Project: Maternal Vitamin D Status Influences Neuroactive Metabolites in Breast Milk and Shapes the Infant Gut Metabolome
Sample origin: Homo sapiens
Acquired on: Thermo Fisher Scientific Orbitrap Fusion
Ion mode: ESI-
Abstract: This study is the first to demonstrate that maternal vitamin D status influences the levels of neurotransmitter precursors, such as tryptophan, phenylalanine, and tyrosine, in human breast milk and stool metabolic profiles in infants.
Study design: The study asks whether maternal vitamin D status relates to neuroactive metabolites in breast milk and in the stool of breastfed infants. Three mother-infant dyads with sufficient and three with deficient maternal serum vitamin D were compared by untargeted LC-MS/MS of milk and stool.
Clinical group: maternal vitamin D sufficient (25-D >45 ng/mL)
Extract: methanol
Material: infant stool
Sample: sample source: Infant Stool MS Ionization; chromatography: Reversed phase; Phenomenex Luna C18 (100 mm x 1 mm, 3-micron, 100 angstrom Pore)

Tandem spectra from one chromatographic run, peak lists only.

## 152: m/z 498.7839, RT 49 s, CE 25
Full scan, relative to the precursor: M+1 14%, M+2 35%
{"mz": [202.079,202.101,146.939,202.107,202.038,190.929,202.114,202.043,201.071], "intensity": [100.0,9.6,4.6,3.8,3.5,3.5,2.8,2.6,2.0]}

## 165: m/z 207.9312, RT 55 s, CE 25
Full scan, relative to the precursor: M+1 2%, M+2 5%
{"mz": [202.079,202.101,202.050,101.941,145.931,202.107,202.045,117.936,202.888,201.071], "intensity": [100.0,10.1,7.7,6.2,5.2,4.5,4.2,3.1,2.4,2.1]}

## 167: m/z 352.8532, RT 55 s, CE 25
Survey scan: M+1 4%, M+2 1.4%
{"mz": [202.079,202.101,146.939,102.948,202.108,218.869,202.043,174.879,236.880,201.071], "intensity": [100.0,10.1,10.0,5.7,5.4,4.9,4.6,3.5,2.8,2.1]}

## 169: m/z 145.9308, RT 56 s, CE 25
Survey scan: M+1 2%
{"mz": [83.050,101.060,127.111,57.957], "intensity": [100.0,74.7,40.5,38.0]}

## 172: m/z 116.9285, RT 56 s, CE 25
{"mz": [116.928,99.925,73.029,99.009], "intensity": [100.0,47.0,15.8,1.4]}

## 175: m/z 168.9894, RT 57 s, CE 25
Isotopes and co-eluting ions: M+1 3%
{"mz": [168.989,71.900,105.022,110.874,107.087], "intensity": [100.0,3.9,3.1,3.1,3.0]}

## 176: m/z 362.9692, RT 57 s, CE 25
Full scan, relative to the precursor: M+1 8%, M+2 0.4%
{"mz": [202.079,168.989,318.980,202.101,202.050,118.992,202.114,150.938], "intensity": [100.0,16.6,13.1,9.7,8.1,4.2,3.5,2.0]}

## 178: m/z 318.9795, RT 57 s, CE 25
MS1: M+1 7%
{"mz": [202.079,168.989,318.980,118.992,202.101,202.107,202.114,202.890], "intensity": [100.0,51.9,43.6,18.4,11.2,5.5,3.3,3.1]}

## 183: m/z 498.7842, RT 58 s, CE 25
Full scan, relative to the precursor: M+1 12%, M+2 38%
{"mz": [202.079,202.101,202.050,146.938,190.928,202.114,352.854], "intensity": [100.0,9.9,7.9,4.8,3.8,3.2,2.6]}

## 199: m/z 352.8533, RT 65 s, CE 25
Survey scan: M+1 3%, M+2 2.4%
{"mz": [202.079,202.050,146.938,202.101,102.948,174.879,218.869,202.114,202.889,190.929,262.859], "intensity": [100.0,11.9,11.9,10.1,7.2,4.8,4.7,3.9,3.3,2.8,2.1]}

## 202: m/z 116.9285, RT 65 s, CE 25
{"mz": [116.928,99.925,73.029,71.050], "intensity": [100.0,44.8,11.1,1.1]}

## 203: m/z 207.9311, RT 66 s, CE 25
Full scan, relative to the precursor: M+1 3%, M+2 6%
{"mz": [202.079,202.050,202.101,101.941,145.931,202.038,117.936,202.114,73.946], "intensity": [100.0,9.6,9.5,7.8,5.5,4.1,3.8,3.5,2.8]}

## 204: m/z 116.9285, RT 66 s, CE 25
{"mz": [116.928,99.925,73.029,100.926,99.009,88.918], "intensity": [100.0,48.2,15.3,10.3,2.1,1.2]}

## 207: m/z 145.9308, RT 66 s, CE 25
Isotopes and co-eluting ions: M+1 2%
{"mz": [83.050,101.061,133.032,109.093], "intensity": [100.0,92.4,41.7,40.4]}

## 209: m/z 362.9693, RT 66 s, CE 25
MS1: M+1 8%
{"mz": [202.079,168.989,318.980,202.101,118.992,202.114,202.038,202.888,202.042], "intensity": [100.0,14.5,11.1,9.7,4.2,3.4,3.3,2.2,2.2]}

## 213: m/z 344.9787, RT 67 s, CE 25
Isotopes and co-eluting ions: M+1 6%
{"mz": [202.079,202.050,202.101,202.038,202.114,202.108,202.889], "intensity": [100.0,9.1,8.9,4.0,3.8,3.6,3.3]}

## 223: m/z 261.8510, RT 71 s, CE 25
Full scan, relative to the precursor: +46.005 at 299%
{"mz": [202.079,202.101,202.050,173.871,191.882,99.925,202.107,202.114,202.887], "intensity": [100.0,8.8,8.6,5.5,4.4,4.4,3.4,3.1,2.5]}

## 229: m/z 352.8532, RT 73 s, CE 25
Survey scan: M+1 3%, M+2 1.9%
{"mz": [202.079,146.938,202.101,102.949,174.879,218.869,202.107,202.114,190.929,280.868,202.888,236.879], "intensity": [100.0,12.5,10.0,5.7,5.5,5.3,4.8,3.0,2.8,2.6,2.6,2.3]}

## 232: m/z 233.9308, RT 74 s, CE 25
{"mz": [202.079,202.050,202.101,99.945,202.113,143.935,202.108,160.918], "intensity": [100.0,10.1,9.8,5.9,4.4,4.0,3.4,2.2]}

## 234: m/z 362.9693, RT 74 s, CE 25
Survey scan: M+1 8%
{"mz": [202.079,168.989,318.980,202.101,118.992,202.044], "intensity": [100.0,17.9,15.9,11.3,5.0,4.1]}

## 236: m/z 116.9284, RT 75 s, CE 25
{"mz": [116.928,99.925,73.029], "intensity": [100.0,50.3,10.5]}

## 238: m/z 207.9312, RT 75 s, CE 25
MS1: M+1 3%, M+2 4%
{"mz": [202.079,202.101,145.931,202.050,101.941,117.935,202.114], "intensity": [100.0,10.3,9.5,8.5,7.1,3.8,3.2]}

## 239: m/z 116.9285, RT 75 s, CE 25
{"mz": [116.928,99.925,73.029,100.926,74.024,99.009], "intensity": [100.0,54.3,16.1,11.0,1.3,1.3]}

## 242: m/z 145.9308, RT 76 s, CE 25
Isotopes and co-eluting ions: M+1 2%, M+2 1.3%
{"mz": [83.050,101.061,88.364,92.585,51.647,118.416,55.209], "intensity": [100.0,92.9,74.7,71.6,71.4,66.7,62.8]}

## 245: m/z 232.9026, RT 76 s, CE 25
{"mz": [202.079,202.101,160.918,202.108,143.915,201.071,106.943], "intensity": [100.0,8.7,8.0,3.6,3.4,2.4,2.1]}

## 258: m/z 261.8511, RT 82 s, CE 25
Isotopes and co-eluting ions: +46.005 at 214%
{"mz": [202.079,202.101,173.871,202.050,202.107,99.925,191.882,201.071], "intensity": [100.0,9.7,7.4,7.2,4.2,3.9,3.1,2.1]}

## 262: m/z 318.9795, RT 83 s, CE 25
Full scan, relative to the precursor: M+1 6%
{"mz": [202.079,168.989,318.980,118.992,202.101,202.107,202.114,202.886,150.940], "intensity": [100.0,44.3,32.7,15.1,11.3,5.0,3.4,3.1,2.1]}

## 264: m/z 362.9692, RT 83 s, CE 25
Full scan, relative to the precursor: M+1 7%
{"mz": [202.079,318.980,168.989,202.101,118.992,202.107], "intensity": [100.0,17.7,16.9,10.7,4.8,4.2]}

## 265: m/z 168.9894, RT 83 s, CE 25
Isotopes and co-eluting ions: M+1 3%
{"mz": [168.989,141.645,106.363,98.891,137.390,113.085,51.865,67.214], "intensity": [100.0,3.9,3.6,3.4,3.4,3.2,2.8,2.8]}

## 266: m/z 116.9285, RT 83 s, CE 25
{"mz": [116.928,99.925,73.029,99.008], "intensity": [100.0,49.2,10.1,1.3]}

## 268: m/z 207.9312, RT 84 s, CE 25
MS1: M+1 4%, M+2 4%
{"mz": [202.079,202.101,101.941,145.930,202.044,87.925,117.936,202.107,103.920,106.944,202.133], "intensity": [100.0,11.1,7.7,6.3,5.2,4.9,4.9,4.7,3.0,2.9,2.3]}

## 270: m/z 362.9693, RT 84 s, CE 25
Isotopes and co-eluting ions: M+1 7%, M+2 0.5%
{"mz": [202.079,168.989,318.980,202.101,202.108,118.992,202.887], "intensity": [100.0,12.6,12.0,9.2,3.8,3.1,2.4]}

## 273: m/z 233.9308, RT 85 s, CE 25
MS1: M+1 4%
{"mz": [202.079,202.101,99.945,202.107,143.935,160.918,106.943], "intensity": [100.0,8.7,4.9,4.4,4.4,3.5,2.0]}

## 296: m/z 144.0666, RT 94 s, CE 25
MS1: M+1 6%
{"mz": [144.067,141.534,55.101,62.731,62.383,111.739,59.797,53.409], "intensity": [100.0,19.0,18.4,17.6,17.5,17.0,15.8,15.7]}

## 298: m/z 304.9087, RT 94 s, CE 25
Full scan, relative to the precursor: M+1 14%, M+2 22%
{"mz": [202.079,158.978,130.983,202.101,202.051,146.938,102.948,202.108,202.113,202.888], "intensity": [100.0,18.8,13.5,9.0,6.3,5.7,4.6,3.5,2.8,2.4]}

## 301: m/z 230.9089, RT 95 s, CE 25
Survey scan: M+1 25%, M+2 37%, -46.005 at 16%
{"mz": [202.079,116.928,202.101,202.050,202.038,202.888,184.903,202.107,202.113,202.042,150.938,156.909], "intensity": [100.0,22.3,9.7,6.4,4.9,4.7,3.6,3.5,3.4,3.4,2.8,2.4]}

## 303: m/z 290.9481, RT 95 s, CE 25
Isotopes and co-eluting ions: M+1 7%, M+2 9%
{"mz": [202.079,128.968,200.953,202.101,202.107,201.955], "intensity": [100.0,22.9,15.0,10.2,4.2,2.1]}

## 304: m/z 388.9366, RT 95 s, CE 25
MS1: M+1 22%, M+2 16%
{"mz": [202.079,202.101,202.050,158.978,202.114,274.957,275.906,202.038,202.108,160.976,231.917], "intensity": [100.0,10.2,9.6,4.8,3.8,3.8,3.7,3.4,3.2,2.5,2.2]}

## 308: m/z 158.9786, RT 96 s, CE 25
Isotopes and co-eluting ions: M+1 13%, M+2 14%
{"mz": [130.983,102.988,158.979,74.993], "intensity": [100.0,84.8,6.6,2.3]}

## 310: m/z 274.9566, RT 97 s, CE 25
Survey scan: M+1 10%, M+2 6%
{"mz": [202.079,158.978,130.983,160.976,202.101,132.981,159.980,131.984,202.107,150.941,203.922,160.983,187.926], "intensity": [100.0,25.7,19.1,15.6,11.3,10.2,7.9,7.0,4.2,2.7,2.4,2.3,2.2]}

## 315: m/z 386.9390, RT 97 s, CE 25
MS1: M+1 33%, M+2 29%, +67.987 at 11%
{"mz": [202.079,158.978,202.101,272.959,202.044,202.107,273.960,202.887,130.984], "intensity": [100.0,15.1,10.7,8.2,5.1,4.5,2.5,2.3,2.2]}

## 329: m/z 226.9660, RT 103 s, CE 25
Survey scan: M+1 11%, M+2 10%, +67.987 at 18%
{"mz": [202.079,130.983,158.978,202.101,202.050,202.888,102.988,202.114], "intensity": [100.0,17.0,16.4,8.6,6.7,4.2,4.1,3.9]}

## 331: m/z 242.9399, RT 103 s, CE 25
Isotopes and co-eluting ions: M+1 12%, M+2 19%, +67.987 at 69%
{"mz": [202.079,130.983,202.101,158.979,202.107,202.044], "intensity": [100.0,14.3,10.5,10.4,5.0,4.7]}

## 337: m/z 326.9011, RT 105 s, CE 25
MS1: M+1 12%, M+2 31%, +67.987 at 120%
{"mz": [202.079,158.978,202.101,202.107,130.983,202.113], "intensity": [100.0,14.9,10.2,4.4,4.2,3.2]}

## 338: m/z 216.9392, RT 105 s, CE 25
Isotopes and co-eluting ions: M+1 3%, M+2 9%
{"mz": [202.079,88.988,202.101,126.944,202.050,202.108,202.888,202.113,150.938], "intensity": [100.0,12.4,10.7,8.0,7.1,3.8,2.4,2.4,2.1]}

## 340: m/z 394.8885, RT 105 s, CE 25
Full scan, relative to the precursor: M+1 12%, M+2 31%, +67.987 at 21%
{"mz": [202.079,158.978,202.101,202.050,226.966,202.038,202.107,202.114], "intensity": [100.0,12.4,10.2,7.9,4.9,3.8,3.8,2.9]}

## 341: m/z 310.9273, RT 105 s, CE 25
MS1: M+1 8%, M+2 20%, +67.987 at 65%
{"mz": [202.079,158.978,202.101,202.050,130.983,202.108,202.113,202.886], "intensity": [100.0,11.6,10.2,8.6,3.9,3.9,3.5,2.8]}

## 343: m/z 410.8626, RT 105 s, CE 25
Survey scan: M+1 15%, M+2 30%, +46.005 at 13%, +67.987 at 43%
{"mz": [202.079,158.978,202.101,202.050,202.114,202.888,242.941], "intensity": [100.0,9.6,9.5,8.6,3.4,2.6,2.4]}

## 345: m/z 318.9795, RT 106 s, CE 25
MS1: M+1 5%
{"mz": [202.079,168.989,318.980,118.992,202.101,202.107,202.114], "intensity": [100.0,48.1,39.9,20.8,11.5,4.2,3.1]}

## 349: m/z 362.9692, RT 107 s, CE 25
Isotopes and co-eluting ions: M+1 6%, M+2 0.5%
{"mz": [202.079,112.985,168.989,318.980,202.101,202.107,202.044,118.992,128.959,202.886], "intensity": [100.0,24.6,11.9,10.8,9.2,5.5,5.0,4.2,3.7,2.1]}

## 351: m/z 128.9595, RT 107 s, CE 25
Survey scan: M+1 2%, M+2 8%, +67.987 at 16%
{"mz": [74.955,95.440,109.093,112.190,62.103,125.795,82.681,59.752,53.447], "intensity": [100.0,98.6,98.4,95.8,91.3,91.0,87.6,83.0,75.7]}

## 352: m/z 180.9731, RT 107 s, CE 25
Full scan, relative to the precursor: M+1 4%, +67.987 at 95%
{"mz": [150.943,93.077,93.081,77.098,81.922], "intensity": [100.0,88.4,85.2,78.4,72.8]}

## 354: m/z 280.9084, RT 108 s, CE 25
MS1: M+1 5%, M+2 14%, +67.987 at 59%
{"mz": [202.079,112.985,202.101,202.107,202.043,128.959,202.888], "intensity": [100.0,13.2,10.0,4.9,4.6,3.1,2.4]}

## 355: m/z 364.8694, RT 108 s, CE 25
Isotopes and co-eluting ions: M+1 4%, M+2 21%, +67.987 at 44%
{"mz": [202.079,112.985,202.101,202.043,202.107,128.959], "intensity": [100.0,20.4,10.0,4.7,3.7,2.6]}

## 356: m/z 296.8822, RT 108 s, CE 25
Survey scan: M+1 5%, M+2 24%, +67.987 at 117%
{"mz": [202.079,202.101,128.959,202.050,202.107,202.114,180.989,202.202], "intensity": [100.0,9.5,7.6,6.8,4.2,2.1,2.0,2.0]}

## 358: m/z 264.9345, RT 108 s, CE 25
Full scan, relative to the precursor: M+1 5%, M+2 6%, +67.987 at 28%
{"mz": [202.079,202.101,112.985,202.038,202.114,202.887], "intensity": [100.0,8.8,8.3,3.2,2.6,2.6]}

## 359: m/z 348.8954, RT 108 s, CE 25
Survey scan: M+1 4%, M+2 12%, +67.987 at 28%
{"mz": [202.079,112.985,202.101,202.050,202.888,150.937], "intensity": [100.0,18.7,9.6,8.8,4.4,2.3]}

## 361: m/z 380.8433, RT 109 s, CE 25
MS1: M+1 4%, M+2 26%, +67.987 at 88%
{"mz": [202.079,128.959,202.101,202.107], "intensity": [100.0,11.3,8.1,5.2]}

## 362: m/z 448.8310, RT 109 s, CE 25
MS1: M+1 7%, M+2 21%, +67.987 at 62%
{"mz": [202.079,112.985,202.101,128.959,202.114,280.907,201.071,202.887], "intensity": [100.0,18.7,8.5,3.5,3.0,2.2,2.1,2.0]}

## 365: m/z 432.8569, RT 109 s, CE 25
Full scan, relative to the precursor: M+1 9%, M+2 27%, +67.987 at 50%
{"mz": [202.079,112.985,202.101,202.050,202.044], "intensity": [100.0,10.5,9.6,7.6,3.6]}

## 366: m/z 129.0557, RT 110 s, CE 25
{"mz": [129.056,70.765,75.398,80.550,87.209], "intensity": [100.0,28.7,26.6,25.7,24.9]}

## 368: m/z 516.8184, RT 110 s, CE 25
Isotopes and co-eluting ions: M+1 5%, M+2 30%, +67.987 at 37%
{"mz": [202.079,112.985,202.101,202.050,202.107,202.044,264.935], "intensity": [100.0,11.5,10.3,7.9,4.6,4.0,2.4]}

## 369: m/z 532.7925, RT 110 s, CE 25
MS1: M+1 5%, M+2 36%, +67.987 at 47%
{"mz": [202.079,202.101,112.985,202.050,202.114,280.908,128.959], "intensity": [100.0,9.9,9.2,8.6,2.7,2.5,2.2]}

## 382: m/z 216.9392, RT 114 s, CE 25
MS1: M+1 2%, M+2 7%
{"mz": [202.079,88.988,126.944,202.101,202.108,202.887], "intensity": [100.0,10.2,8.3,8.2,4.5,3.8]}

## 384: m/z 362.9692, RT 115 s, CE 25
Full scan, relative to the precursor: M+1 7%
{"mz": [202.079,168.989,318.980,202.101,202.050,118.992,202.888,202.114,201.071], "intensity": [100.0,19.6,17.6,10.4,9.2,3.9,2.8,2.4,2.0]}

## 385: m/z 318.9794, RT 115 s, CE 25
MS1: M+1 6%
{"mz": [202.079,168.989,318.980,118.992,202.101,202.107,202.114,202.887], "intensity": [100.0,47.5,38.3,19.8,11.8,5.3,4.1,3.9]}

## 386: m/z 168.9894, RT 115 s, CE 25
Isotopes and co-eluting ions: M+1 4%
{"mz": [168.989,150.934,150.958,150.918,123.832,112.840], "intensity": [100.0,6.2,4.3,4.2,3.8,3.5]}

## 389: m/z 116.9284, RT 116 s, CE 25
{"mz": [116.928,99.925,73.029,99.009,109.945], "intensity": [100.0,47.2,18.1,1.8,1.0]}

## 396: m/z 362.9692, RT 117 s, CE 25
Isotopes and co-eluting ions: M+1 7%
{"mz": [202.079,168.989,318.980,202.101,202.107,118.992,202.038,202.887], "intensity": [100.0,13.1,10.8,9.7,4.7,4.1,3.7,3.1]}

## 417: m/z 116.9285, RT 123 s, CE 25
{"mz": [116.928,99.925,73.029,99.008,59.013], "intensity": [100.0,48.9,11.7,1.5,1.4]}

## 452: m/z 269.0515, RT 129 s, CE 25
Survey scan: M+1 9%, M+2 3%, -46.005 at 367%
{"mz": [202.079,88.988,202.101,202.050,202.114,202.887], "intensity": [100.0,10.9,9.4,9.1,3.9,3.4]}

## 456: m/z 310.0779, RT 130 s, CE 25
{"mz": [202.079,88.988,202.101,88.040,202.108,130.051,130.062,150.935], "intensity": [100.0,14.8,9.3,6.7,6.2,4.7,3.9,2.2]}

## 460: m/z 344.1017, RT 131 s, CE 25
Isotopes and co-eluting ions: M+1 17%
{"mz": [202.079,164.039,202.101,202.050,202.107,124.007,202.887], "intensity": [100.0,10.6,9.5,5.8,4.4,3.0,2.0]}

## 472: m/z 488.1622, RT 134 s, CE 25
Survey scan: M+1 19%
{"mz": [202.079,146.046,202.101,202.107,202.044], "intensity": [100.0,23.4,9.9,5.1,4.6]}
